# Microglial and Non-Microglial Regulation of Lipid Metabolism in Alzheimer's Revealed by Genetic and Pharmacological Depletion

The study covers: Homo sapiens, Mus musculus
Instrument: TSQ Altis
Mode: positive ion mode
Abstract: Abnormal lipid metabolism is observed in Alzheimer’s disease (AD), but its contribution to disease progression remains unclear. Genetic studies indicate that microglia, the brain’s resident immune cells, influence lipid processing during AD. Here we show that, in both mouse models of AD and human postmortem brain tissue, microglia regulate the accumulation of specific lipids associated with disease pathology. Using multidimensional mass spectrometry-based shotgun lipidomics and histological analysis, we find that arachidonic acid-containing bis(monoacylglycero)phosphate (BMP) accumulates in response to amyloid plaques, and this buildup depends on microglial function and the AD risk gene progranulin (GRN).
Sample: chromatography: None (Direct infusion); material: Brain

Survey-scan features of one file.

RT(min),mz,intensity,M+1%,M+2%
6.78,629.6,2.5e5,-,-
6.78,617.9,2.5e5,-,-
6.78,872.8,2.2e5,-,-
6.78,709.8,2.2e5,-,-
6.79,964.1,2.8e5,-,-
6.79,620.2,2.5e5,-,-
6.79,991.3,2.5e5,-,-
6.79,714.8,2.2e5,-,-
6.79,715.7,2.2e5,-,-
6.81,942.0,1.6e5,-,-
6.82,637.8,1.8e5,-,-
6.83,632.9,2.5e5,-,-
6.83,616.0,2.2e5,-,-
6.85,966.7,2.9e5,-,-
6.85,624.1,2.5e5,-,-
6.85,611.7,2.4e5,-,-
6.85,918.9,2.4e5,-,-
6.85,992.2,2.2e5,92,-
6.85,987.9,1.9e5,-,-
6.86,831.0,3.3e5,-,-
6.86,956.2,3.2e5,-,-
6.86,602.5,3.1e5,-,-
6.86,706.8,3.0e5,-,-
6.86,601.6,2.6e5,-,-
6.86,658.2,2.5e5,-,-
6.86,881.9,2.3e5,-,-
6.86,877.9,1.6e5,-,-
6.89,649.8,3.1e5,-,-
6.89,939.9,2.1e5,-,-
6.90,883.7,2.9e5,-,-
6.90,944.1,2.0e5,-,-
6.91,935.0,2.3e5,-,-
